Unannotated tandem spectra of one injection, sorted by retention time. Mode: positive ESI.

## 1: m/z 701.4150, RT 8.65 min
Ion m/z	height %
176.156	34.0
228.832	34.7
244.135	33.3
277.220	32.7
281.053	34.7
303.017	38.7
320.161	33.3
379.239	38.7
387.909	35.3
468.315	36.0
538.597	37.3
612.658	36.7
622.744	34.0
645.369	54.7
699.408	58.0
699.470	100.0
699.684	41.3
699.902	32.7

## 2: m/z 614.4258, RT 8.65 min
Ion m/z	height %
107.086	73.7
148.078	43.1
149.046	59.8
167.047	39.4
222.083	44.5
267.998	69.3
269.991	50.4
281.051	65.7
283.049	48.2
285.007	50.4
300.051	56.2
305.016	39.4
328.955	56.2
355.079	57.7
356.070	66.4
390.184	59.1
502.318	100.0
503.299	79.5

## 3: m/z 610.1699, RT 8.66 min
Ion m/z	height %
147.064	52.7
149.044	63.6
207.033	61.9
221.084	73.6
239.094	51.0
267.003	49.4
268.001	33.5
268.990	69.0
281.050	79.9
285.008	63.2
299.059	64.5
301.057	45.2
355.069	100.0
356.068	72.0
357.068	38.5
400.983	33.5
607.377	47.7
608.417	90.8

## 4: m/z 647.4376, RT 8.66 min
Ion m/z	height %
124.086	19.8
142.949	22.0
184.168	23.8
294.000	24.7
317.211	21.6
424.201	31.3
454.230	20.7
463.259	24.2
479.268	78.4
480.277	22.5
535.328	60.8
536.332	43.2
537.332	25.6
545.386	20.3
608.417	46.3
645.491	26.0
645.594	25.6
647.447	100.0

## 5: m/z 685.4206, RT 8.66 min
Ion m/z	height %
115.070	38.9
211.057	38.0
246.169	38.0
289.152	38.9
328.238	38.9
363.188	39.8
365.209	39.8
481.317	38.0
527.326	46.3
586.445	44.5
614.440	44.5
616.531	41.7
621.434	44.5
629.757	45.4
640.245	38.0
682.464	39.8
683.416	100.0
683.571	40.8

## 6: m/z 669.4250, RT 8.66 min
Ion m/z	height %
151.966	74.1
175.111	82.7
177.116	69.0
224.133	74.1
283.234	86.2
287.137	70.7
291.202	74.1
360.171	70.7
365.159	70.7
479.393	81.0
532.187	84.5
635.876	70.7
648.632	82.7
650.474	93.1
665.494	70.7
667.414	100.0
667.457	94.8
667.753	74.1

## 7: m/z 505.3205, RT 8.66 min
Ion m/z	height %
149.133	72.7
156.071	72.7
163.149	96.4
176.196	83.7
184.887	80.0
192.136	92.7
239.147	76.4
257.221	81.8
285.248	72.7
291.300	85.5
295.251	100.0
309.264	85.5
333.149	74.5
366.888	80.0
377.950	76.4
465.319	98.2
503.315	89.1
503.453	81.8

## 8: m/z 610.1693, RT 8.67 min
Ion m/z	height %
129.980	21.0
147.066	56.6
149.045	65.4
221.084	48.4
266.999	62.7
267.997	31.4
281.052	70.8
282.045	26.3
285.012	74.8
299.062	42.0
326.968	26.6
344.972	25.3
355.066	93.9
400.983	33.3
401.988	25.8
402.985	21.8
418.991	24.5
608.414	100.0

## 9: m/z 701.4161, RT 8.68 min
Ion m/z	height %
160.103	78.1
218.160	68.7
226.947	87.5
246.154	76.5
334.164	79.6
394.210	73.4
422.268	76.5
460.278	81.2
473.303	75.0
474.305	68.7
489.333	68.7
530.361	70.3
572.345	90.6
581.467	73.4
698.456	100.0
698.982	81.2
699.466	78.1
699.666	93.7

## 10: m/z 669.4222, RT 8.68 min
Ion m/z	height %
122.099	59.8
136.113	56.5
158.967	100.0
184.111	46.7
206.994	54.4
243.131	59.8
328.130	45.6
330.170	48.9
347.127	51.1
347.172	46.7
458.785	51.1
563.542	50.0
594.381	57.6
604.439	46.7
613.442	47.8
667.425	53.3
667.448	52.2
667.469	69.5

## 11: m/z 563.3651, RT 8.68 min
Ion m/z	height %
95.086	29.8
122.096	29.8
141.971	25.7
163.147	29.3
174.123	28.7
234.034	31.0
250.170	26.3
282.281	65.5
296.161	26.3
310.287	26.3
310.312	43.9
347.094	26.3
499.400	30.4
515.293	26.9
560.482	38.0
561.392	100.0
561.518	38.6
561.856	32.2

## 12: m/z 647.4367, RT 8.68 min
Ion m/z	height %
107.053	28.6
163.116	27.4
175.955	30.9
315.837	33.2
337.154	30.3
419.316	30.9
423.208	61.7
479.275	65.1
486.927	30.9
535.329	78.3
536.337	54.8
550.021	29.2
607.423	33.7
608.428	100.0
609.428	60.0
644.078	30.9
645.376	33.7
645.484	41.1

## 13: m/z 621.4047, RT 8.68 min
Ion m/z	height %
98.000	11.6
158.964	11.9
190.933	11.0
232.885	9.8
253.072	11.2
281.048	10.3
282.943	9.8
311.302	9.6
411.140	9.8
447.304	10.1
467.338	11.6
498.436	9.2
511.252	9.2
607.442	9.2
619.410	22.1
619.420	12.8
619.495	13.2
621.414	100.0

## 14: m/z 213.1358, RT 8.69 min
Ion m/z	height %
60.907	42.1
111.085	35.1
128.061	76.3
142.087	40.4
156.078	51.8
156.106	40.4
165.080	35.1
167.074	100.0
171.101	81.6
172.108	36.8
172.788	56.2
181.074	36.8
183.096	61.4
184.094	67.5
187.102	35.1
196.127	39.5
198.113	43.8
200.147	36.0

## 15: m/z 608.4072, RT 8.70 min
Ion m/z	height %
147.066	73.1
149.045	37.7
222.083	37.7
239.089	43.7
266.999	51.8
281.049	100.0
282.055	60.2
285.009	74.9
286.010	28.5
299.064	43.1
300.062	28.7
355.069	94.0
356.070	45.2
357.061	30.5
400.979	59.9
401.982	41.3
605.401	25.7
606.410	28.7

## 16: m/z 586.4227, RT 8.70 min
Ion m/z	height %
226.096	29.3
231.214	15.6
250.062	26.5
306.124	66.2
307.123	22.9
362.190	63.4
364.187	29.0
418.251	100.0
419.252	39.0
464.331	15.6
474.310	95.1
475.314	60.1
530.368	35.4
531.383	34.2
532.379	28.1
583.407	15.9
583.888	17.1
584.387	32.6

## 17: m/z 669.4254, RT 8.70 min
Ion m/z	height %
107.967	14.2
136.115	13.3
137.104	24.8
137.123	14.7
141.050	16.8
284.267	16.2
311.283	15.9
312.282	13.0
348.296	16.2
404.664	14.2
417.200	13.0
506.345	14.5
638.795	13.3
666.830	13.3
667.428	13.9
667.538	29.8
667.761	16.2
669.434	100.0

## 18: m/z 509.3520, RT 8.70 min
Ion m/z	height %
107.969	24.1
120.927	21.0
129.064	24.6
162.068	22.0
175.077	28.2
214.125	22.6
218.160	27.2
219.140	22.6
247.132	23.6
259.107	23.6
288.129	24.6
303.783	23.6
306.213	22.6
425.456	24.1
461.380	24.6
470.393	22.0
506.330	24.6
507.326	100.0

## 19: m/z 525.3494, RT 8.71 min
Ion m/z	height %
137.134	58.5
174.123	76.8
176.143	52.4
197.098	53.6
225.060	63.4
268.772	51.2
275.130	62.2
310.294	64.6
344.086	57.3
358.699	57.3
387.768	53.6
398.386	53.6
452.420	59.8
486.391	56.1
522.274	53.6
522.538	63.4
523.619	62.2
525.356	100.0

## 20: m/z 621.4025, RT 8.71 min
Ion m/z	height %
56.043	54.9
94.064	51.2
123.099	56.1
166.125	59.8
168.938	53.7
180.034	53.7
193.840	54.9
236.890	53.7
369.190	52.5
469.375	59.8
506.417	52.5
511.262	53.7
519.367	51.2
556.458	59.8
559.495	52.5
591.313	51.2
618.411	51.2
619.407	100.0

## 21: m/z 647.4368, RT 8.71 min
Ion m/z	height %
311.083	5.8
363.174	6.0
423.201	10.3
472.996	7.0
474.316	5.8
484.260	6.9
509.355	6.2
530.364	8.3
533.859	6.5
535.325	18.9
547.335	6.9
608.114	6.5
608.420	100.0
609.423	30.5
610.432	11.3
645.082	11.9
645.365	28.2
645.481	8.5

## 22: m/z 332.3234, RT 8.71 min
Ion m/z	height %
81.076	39.6
91.056	100.0
119.074	37.4
120.073	41.7
184.122	35.2
201.047	46.1
235.174	47.2
240.271	80.2
241.271	49.4
272.144	40.6
273.130	52.7
287.154	37.4
291.253	40.6
302.168	42.8
315.183	56.1
318.222	40.6
330.202	52.7
330.322	38.5

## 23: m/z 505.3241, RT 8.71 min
Ion m/z	height %
124.088	21.1
124.126	16.1
127.046	22.1
131.091	22.5
143.052	16.4
183.083	17.5
202.166	16.4
221.130	16.1
233.231	14.6
241.136	15.4
255.182	14.6
282.217	15.7
345.287	18.2
380.337	16.1
464.313	18.2
502.414	25.7
503.344	24.6
505.330	100.0

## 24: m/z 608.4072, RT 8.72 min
Ion m/z	height %
147.066	66.4
149.045	56.8
150.043	27.8
167.054	28.0
221.084	62.6
239.096	50.3
265.022	28.5
267.001	100.0
281.049	66.4
285.010	96.2
299.060	45.6
301.057	25.4
345.982	25.6
355.071	71.3
356.069	39.2
400.982	39.4
419.997	27.4
606.406	26.3

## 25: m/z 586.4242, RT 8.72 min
Ion m/z	height %
184.047	8.4
226.101	11.9
230.091	6.6
250.060	12.4
251.061	7.9
286.155	9.1
306.126	33.0
342.220	9.5
362.187	36.9
363.190	13.3
418.248	71.9
419.253	17.4
474.310	100.0
475.312	19.7
476.320	6.4
530.371	32.6
531.384	20.3
532.386	10.9

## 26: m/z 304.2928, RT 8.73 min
Ion m/z	height %
63.044	40.0
91.054	97.0
130.075	43.0
145.092	39.0
152.150	42.0
159.886	45.0
172.113	51.0
175.003	44.0
185.114	47.0
188.146	46.0
191.166	54.0
200.099	33.0
211.123	42.0
212.235	100.0
214.786	33.0
217.135	47.0
258.105	42.0
302.244	36.0

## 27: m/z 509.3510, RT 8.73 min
Ion m/z	height %
66.967	37.5
109.107	47.3
142.061	44.7
145.099	36.6
182.091	43.8
205.105	50.0
242.120	33.0
295.315	33.0
390.205	37.5
404.864	40.2
465.326	33.9
466.327	40.2
468.340	34.8
469.327	39.3
505.333	29.5
506.328	45.5
507.296	36.6
507.334	100.0

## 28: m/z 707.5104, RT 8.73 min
Ion m/z	height %
106.068	4.9
122.095	100.0
123.092	11.5
362.189	11.0
418.254	13.1
474.113	5.2
474.310	14.8
475.302	10.9
530.368	17.4
531.381	5.7
533.399	4.9
586.438	11.9
587.445	6.3
608.413	5.2
669.433	7.1
705.441	5.5
705.475	8.2
707.519	4.9

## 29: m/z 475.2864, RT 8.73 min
Ion m/z	height %
109.099	36.2
119.004	35.4
135.121	45.4
155.907	34.6
170.101	43.1
173.066	32.3
236.178	40.7
245.869	34.6
251.045	100.0
289.289	33.8
293.144	40.0
307.112	77.7
355.266	37.7
363.165	72.3
429.790	46.9
457.311	39.2
473.353	34.6
473.385	33.1

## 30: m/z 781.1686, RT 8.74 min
Ion m/z	height %
122.095	100.0
150.041	56.4
197.112	48.9
285.014	53.2
342.020	56.4
343.030	54.2
355.073	98.9
357.066	64.9
359.037	62.8
431.092	60.6
474.310	56.4
474.339	50.0
496.322	53.2
579.385	51.1
608.422	69.1
608.889	56.4
705.828	60.6
778.556	63.8

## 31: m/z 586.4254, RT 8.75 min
Ion m/z	height %
250.059	17.3
269.160	6.0
282.159	8.9
290.841	6.1
306.124	29.5
307.128	19.9
308.130	6.1
362.185	80.4
363.183	13.0
418.247	61.1
419.254	22.5
474.311	100.0
475.315	37.5
476.315	9.8
529.119	6.2
530.371	34.6
531.378	20.4
583.478	6.9

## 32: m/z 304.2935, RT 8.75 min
Ion m/z	height %
72.031	27.0
91.054	44.1
117.062	19.6
121.078	20.1
158.094	21.6
170.135	23.0
172.101	19.1
172.124	26.5
205.074	27.0
206.859	21.1
211.919	21.6
212.238	100.0
213.240	23.0
236.137	22.1
262.120	23.5
273.139	18.6
274.143	21.6
304.293	41.2

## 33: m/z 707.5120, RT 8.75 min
Ion m/z	height %
94.066	8.7
113.125	4.9
122.096	100.0
123.094	9.7
123.150	5.4
124.088	4.7
362.187	8.2
370.139	4.3
418.251	10.5
474.303	30.9
475.306	10.1
515.355	4.2
530.373	21.8
531.373	10.8
532.387	4.8
586.440	19.7
587.436	6.1
705.524	5.2

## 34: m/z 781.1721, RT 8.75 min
Ion m/z	height %
122.091	54.1
198.126	35.4
225.040	56.2
226.064	52.8
226.948	35.4
240.102	35.4
267.991	35.4
285.005	100.0
287.008	43.7
300.048	54.8
341.010	43.1
355.073	40.3
356.072	57.6
361.026	46.5
371.097	38.2
496.344	36.8
778.275	44.4
779.500	66.0

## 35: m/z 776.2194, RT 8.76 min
Ion m/z	height %
149.046	30.5
207.032	60.4
219.175	74.8
223.064	77.9
225.038	32.3
266.999	46.3
268.969	36.1
281.050	57.9
285.008	29.8
299.063	66.7
301.059	30.2
341.015	44.2
355.069	100.0
359.022	50.5
360.030	33.3
429.084	35.4
773.581	64.9
774.594	76.5

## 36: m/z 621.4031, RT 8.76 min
Ion m/z	height %
97.111	62.0
129.983	49.0
175.140	42.0
200.096	50.0
269.811	43.0
270.059	42.0
273.159	49.0
273.188	51.0
295.237	45.0
309.008	53.0
333.057	72.0
373.259	44.0
478.395	44.0
543.323	44.0
579.322	43.0
618.409	72.0
619.369	44.0
619.409	100.0

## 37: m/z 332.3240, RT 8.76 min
Ion m/z	height %
91.055	83.3
91.082	37.9
95.070	28.8
154.125	30.3
164.147	32.6
167.114	29.5
172.111	32.6
178.151	28.8
188.162	43.9
205.827	29.5
211.031	34.1
215.122	31.8
226.157	31.1
232.211	30.3
240.263	100.0
241.269	39.4
330.278	30.3
330.321	31.1

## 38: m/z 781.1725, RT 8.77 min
Ion m/z	height %
122.097	59.4
199.128	58.8
223.066	43.8
281.046	73.9
282.051	96.7
283.047	84.3
285.011	64.7
286.011	86.9
287.010	43.1
299.060	86.9
300.069	66.7
341.018	100.0
342.018	60.1
355.073	64.7
359.028	76.5
361.021	44.4
431.085	43.8
779.518	49.7

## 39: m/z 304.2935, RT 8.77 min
Ion m/z	height %
78.953	40.3
91.055	37.5
91.122	30.6
121.965	26.4
149.094	23.6
168.201	22.2
172.122	28.5
184.100	22.2
187.099	27.1
192.073	24.3
196.091	30.6
204.132	32.6
205.111	21.5
212.237	100.0
213.244	54.2
220.888	31.9
248.160	28.5
261.143	21.5

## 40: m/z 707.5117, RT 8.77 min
Ion m/z	height %
95.103	4.8
106.063	4.7
122.055	4.7
122.096	100.0
123.101	9.1
125.089	5.7
289.185	5.3
362.188	5.9
418.246	19.8
419.255	5.9
474.312	14.7
475.328	5.0
509.773	4.7
530.373	23.5
587.428	5.0
658.693	4.7
681.788	4.8
705.476	7.2

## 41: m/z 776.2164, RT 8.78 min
Ion m/z	height %
219.172	70.7
220.176	23.9
223.062	30.6
225.042	48.9
266.997	51.3
281.053	40.0
285.008	37.6
299.066	61.1
300.064	31.0
341.019	44.0
342.013	27.3
355.071	100.0
356.071	51.9
357.072	46.8
359.037	26.9
371.105	29.7
773.593	57.9
774.592	39.5

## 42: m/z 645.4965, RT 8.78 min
Ion m/z	height %
155.049	6.5
159.120	6.1
286.113	7.1
320.185	6.2
411.209	6.5
458.188	5.9
525.842	6.4
531.434	7.7
532.467	6.5
604.429	6.1
608.419	100.0
608.619	6.5
609.425	19.2
610.227	6.5
624.549	6.1
642.882	7.6
643.730	8.6
645.493	9.8

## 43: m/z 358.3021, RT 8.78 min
Ion m/z	height %
103.860	11.6
109.099	12.1
111.083	13.7
138.059	13.5
146.096	15.6
174.092	11.8
186.080	12.1
192.131	11.8
216.140	21.0
237.157	11.6
242.161	13.0
245.197	12.3
284.264	12.3
296.319	12.3
328.259	13.0
329.270	11.1
342.278	100.0
343.287	20.3

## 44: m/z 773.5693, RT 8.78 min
Ion m/z	height %
149.046	18.6
219.174	100.0
220.179	22.1
221.181	13.6
223.065	21.7
225.044	26.5
266.994	25.9
281.053	32.1
285.005	15.2
299.062	38.2
324.990	13.0
341.020	21.9
355.069	36.8
356.073	37.2
359.026	46.5
429.086	12.7
509.327	17.5
728.471	12.7

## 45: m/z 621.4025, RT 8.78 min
Ion m/z	height %
123.110	61.7
133.095	56.8
151.150	67.9
240.954	55.5
291.888	59.3
315.057	70.4
316.062	100.0
335.066	59.3
345.061	55.5
415.312	70.4
455.175	58.0
481.344	76.6
492.283	56.8
545.014	59.3
555.482	64.2
600.731	55.5
604.371	61.7
619.426	58.0

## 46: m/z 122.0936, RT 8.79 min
Ion m/z	height %
65.897	16.6
91.964	13.4
92.052	10.3
106.064	61.7
107.071	100.0
107.967	7.9
108.017	16.6
122.096	41.1

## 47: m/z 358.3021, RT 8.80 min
Ion m/z	height %
149.119	17.0
171.108	17.0
174.087	38.0
187.091	18.7
202.124	30.3
230.152	19.0
244.184	19.3
245.173	30.3
246.195	20.0
258.181	18.0
272.204	26.7
286.224	16.7
311.730	17.7
328.105	16.7
328.263	22.7
342.274	100.0
343.285	49.7
356.271	18.7

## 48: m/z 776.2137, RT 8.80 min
Ion m/z	height %
149.042	15.4
190.161	29.4
203.143	25.5
219.174	100.0
220.178	16.0
285.011	31.6
299.061	47.1
355.072	51.8
356.074	28.9
357.075	19.9
358.068	16.2
359.032	27.4
372.116	19.0
429.088	15.7
512.338	20.4
773.462	19.3
773.583	37.3
774.583	69.7

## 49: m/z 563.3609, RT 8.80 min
Ion m/z	height %
117.142	48.9
123.130	52.3
161.132	94.3
181.118	47.7
215.137	67.1
240.142	64.8
282.298	51.1
413.266	46.6
429.304	54.6
490.302	52.3
523.321	61.4
524.397	51.1
526.422	44.3
560.296	46.6
561.036	55.7
561.346	59.1
561.396	100.0
561.500	53.4

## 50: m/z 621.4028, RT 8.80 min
Ion m/z	height %
95.082	40.1
137.092	34.0
173.083	36.1
173.131	31.3
265.237	32.7
299.032	32.0
303.152	38.1
313.197	38.1
315.049	78.2
317.052	40.1
333.067	61.9
334.077	46.3
335.069	34.7
447.380	36.7
521.230	38.8
522.220	45.6
585.352	34.7
619.412	100.0

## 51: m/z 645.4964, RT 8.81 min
Ion m/z	height %
91.861	24.8
158.107	19.8
158.964	21.4
188.067	18.9
235.071	18.5
241.780	19.8
251.046	20.6
350.913	27.7
475.285	19.3
487.429	20.2
504.377	23.5
608.415	100.0
609.429	32.3
626.421	26.5
643.369	19.8
643.407	23.1
643.447	18.9
643.481	18.9

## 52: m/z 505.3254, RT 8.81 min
Ion m/z	height %
95.084	46.4
107.969	44.3
122.059	56.7
159.085	56.7
165.105	47.4
187.154	44.3
213.124	42.3
232.214	49.5
272.210	55.6
331.216	57.7
336.168	43.3
389.184	46.4
392.249	45.3
440.749	52.6
448.294	42.3
503.326	100.0
503.367	43.3
503.422	60.8

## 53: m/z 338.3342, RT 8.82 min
Ion m/z	height %
92.069	50.0
93.068	66.7
96.080	49.0
97.101	60.8
114.093	57.9
121.113	42.2
135.116	100.0
139.010	47.1
139.111	63.7
149.133	98.0
180.117	53.9
188.132	47.1
190.169	48.0
212.152	46.1
212.236	43.1
228.171	55.9
268.146	55.9
324.136	44.1

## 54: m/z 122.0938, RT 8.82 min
Ion m/z	height %
92.046	36.3
94.075	13.7
103.931	14.1
104.110	12.1
105.978	16.1
106.066	100.0
107.074	75.0
108.066	14.1
108.083	14.1
120.081	41.1
122.097	23.4

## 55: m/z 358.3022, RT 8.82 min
Ion m/z	height %
150.080	53.7
154.927	29.6
160.112	50.9
161.094	32.4
184.124	49.1
268.299	40.7
280.158	40.7
295.264	49.1
302.252	30.6
313.222	30.6
315.194	32.4
324.359	43.5
328.260	47.2
329.267	33.3
339.167	33.3
342.276	100.0
343.280	58.3
346.208	35.2

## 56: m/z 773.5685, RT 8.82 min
Ion m/z	height %
108.078	7.2
158.961	7.3
163.108	14.1
179.813	8.0
203.146	9.6
219.176	100.0
220.134	7.2
221.188	8.0
250.189	7.2
285.016	7.2
342.950	7.5
425.280	8.9
466.800	7.8
481.287	7.3
499.285	7.5
672.449	9.2
769.379	9.2
770.541	9.8

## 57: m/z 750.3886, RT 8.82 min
Ion m/z	height %
123.093	10.0
173.131	8.6
243.156	8.2
321.180	7.6
331.128	7.8
521.651	7.6
577.452	7.4
626.904	8.9
646.505	8.4
693.347	17.6
695.366	8.4
696.353	7.8
709.378	100.0
710.380	75.0
711.376	44.8
712.376	28.4
713.388	9.8
748.532	14.1

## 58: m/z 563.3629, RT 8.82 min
Ion m/z	height %
95.016	33.6
121.065	32.1
174.131	25.7
224.869	34.3
270.213	37.9
281.288	34.3
282.190	34.3
312.296	42.2
362.816	26.4
381.297	38.6
414.241	30.0
446.286	29.3
471.344	29.3
524.246	35.7
561.345	44.3
561.383	100.0
561.501	45.0
561.533	30.0

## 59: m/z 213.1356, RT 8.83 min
Ion m/z	height %
72.993	39.0
86.907	35.6
95.903	40.7
135.100	39.0
144.080	39.8
145.092	39.8
154.065	49.1
156.079	100.0
169.094	36.5
170.098	41.5
171.102	72.9
172.117	47.5
183.091	37.3
184.088	63.6
185.122	38.1
194.081	49.1
197.101	37.3
213.135	39.0

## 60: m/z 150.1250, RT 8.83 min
Ion m/z	height %
104.049	23.2
105.952	33.9
106.062	45.5
120.079	50.0
121.080	27.7
130.947	30.3
132.075	22.3
133.079	44.7
134.091	22.3
135.101	100.0
136.106	44.7
148.114	29.5
150.129	41.1

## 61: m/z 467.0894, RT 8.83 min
Ion m/z	height %
104.917	90.2
129.988	91.8
149.131	63.9
164.066	100.0
184.898	68.8
189.163	68.8
202.155	78.7
214.087	72.1
224.160	82.0
242.201	73.8
256.207	72.1
262.176	60.6
269.197	67.2
302.179	77.1
312.292	62.3
421.345	60.6
465.261	65.6
465.372	82.0

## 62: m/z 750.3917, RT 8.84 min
Ion m/z	height %
117.093	9.1
227.205	10.5
291.236	8.6
332.046	8.7
364.805	8.4
387.207	16.0
422.260	8.7
487.182	8.4
653.331	15.5
658.836	8.9
680.457	8.4
693.350	25.9
694.348	17.5
695.367	19.4
709.376	100.0
710.379	62.7
711.379	54.5
712.370	24.7

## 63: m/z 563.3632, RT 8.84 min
Ion m/z	height %
120.053	13.6
133.099	9.4
154.121	9.4
221.136	11.1
226.960	11.1
264.861	10.7
276.065	9.4
310.301	10.9
320.866	11.6
327.362	9.4
361.385	9.4
398.188	11.4
450.686	9.7
521.378	15.3
539.392	10.2
561.378	25.2
561.531	9.9
563.370	100.0

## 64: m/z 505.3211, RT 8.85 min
Ion m/z	height %
93.068	100.0
109.097	70.2
123.121	89.5
129.986	66.7
133.083	96.5
142.054	71.9
155.071	84.2
177.159	87.7
181.082	96.5
195.050	86.0
224.148	86.0
305.304	82.5
361.290	68.4
443.217	77.2
465.313	80.7
465.361	66.7
503.228	82.5
503.310	92.9

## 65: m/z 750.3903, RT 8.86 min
Ion m/z	height %
315.059	8.0
317.034	9.3
333.060	7.7
447.151	9.6
490.191	7.7
631.431	10.5
653.322	11.7
654.327	10.1
693.352	32.4
694.356	28.0
695.349	10.8
696.346	14.8
709.377	100.0
710.382	41.5
711.381	59.1
712.385	15.7
713.365	9.6
745.170	8.1

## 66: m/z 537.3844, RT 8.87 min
Ion m/z	height %
78.895	56.2
134.098	67.1
140.075	64.4
158.958	84.9
210.110	53.4
240.093	68.5
269.172	61.6
271.799	74.0
281.062	63.0
288.230	58.9
294.806	57.5
405.253	60.3
427.787	57.5
487.436	60.3
533.854	84.9
535.338	100.0
535.381	60.3
535.497	57.5

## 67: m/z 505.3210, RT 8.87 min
Ion m/z	height %
74.924	82.1
98.987	71.4
109.106	67.9
129.995	87.5
133.099	75.0
145.106	69.6
156.955	100.0
184.897	75.0
198.122	87.5
215.087	78.6
233.100	83.9
277.247	76.8
285.248	87.5
332.263	67.9
465.193	69.6
502.264	73.2
503.263	92.9
503.414	78.6

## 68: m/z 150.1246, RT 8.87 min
Ion m/z	height %
62.973	51.4
80.884	28.0
106.062	34.6
107.067	32.7
109.097	44.8
119.076	49.5
120.081	100.0
121.087	40.2
124.959	16.8
129.089	20.6
132.077	49.5
133.090	69.1
134.097	29.0
134.961	44.8
135.104	57.0
136.066	39.3
136.104	35.5

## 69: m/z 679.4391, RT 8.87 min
Ion m/z	height %
175.035	60.4
239.088	51.6
258.112	54.9
270.969	63.7
355.067	58.3
361.426	60.4
440.205	63.7
474.993	53.8
495.263	51.6
511.256	52.7
551.319	75.8
552.328	50.5
567.342	50.5
571.164	49.4
623.932	58.3
668.444	54.9
676.471	59.4
677.446	100.0

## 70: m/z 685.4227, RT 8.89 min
Ion m/z	height %
149.039	59.2
151.047	43.1
221.084	95.4
239.094	64.6
267.000	100.0
281.047	64.6
285.010	89.2
326.980	59.2
341.018	97.0
342.020	83.9
355.074	73.9
359.029	79.2
361.016	66.2
400.981	58.5
429.090	45.4
476.000	68.5
683.433	66.2
683.789	43.8

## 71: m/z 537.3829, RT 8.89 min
Ion m/z	height %
107.046	80.4
129.981	86.2
130.991	92.1
195.893	84.3
197.977	100.0
217.194	80.4
228.941	88.2
275.278	86.2
299.055	100.0
362.304	96.0
371.216	90.2
407.765	94.1
443.171	88.2
445.277	80.4
447.228	84.3
471.486	80.4
534.839	92.1
535.825	90.2

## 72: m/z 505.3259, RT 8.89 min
Ion m/z	height %
109.099	75.3
127.032	68.1
137.134	85.5
163.142	57.9
166.125	66.7
175.143	68.1
185.889	87.0
189.149	63.8
232.035	65.2
233.158	72.5
309.796	57.9
315.084	66.7
315.324	69.5
453.437	63.8
467.327	57.9
471.348	66.7
502.418	89.8
503.326	100.0

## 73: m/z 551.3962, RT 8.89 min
Ion m/z	height %
89.884	85.2
106.064	72.2
107.079	68.5
121.100	90.8
122.097	100.0
156.069	85.2
167.935	66.7
174.038	72.2
252.268	90.8
278.192	70.4
318.783	68.5
341.233	68.5
363.275	90.8
369.214	75.9
402.313	77.8
456.923	81.5
481.282	68.5
509.363	74.1

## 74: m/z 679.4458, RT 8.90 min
Ion m/z	height %
74.936	71.9
167.959	82.8
205.057	73.4
207.028	78.1
274.206	82.8
295.822	67.2
320.873	67.2
323.202	65.6
341.014	100.0
383.135	70.3
439.202	98.4
494.240	64.0
496.266	89.0
496.336	68.7
546.516	75.0
551.333	64.0
661.423	64.0
663.431	81.2

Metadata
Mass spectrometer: maXis
Dose: 10 µM
Run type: standard
Extract: methanol
Data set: NIH Pharmacologically Active Library
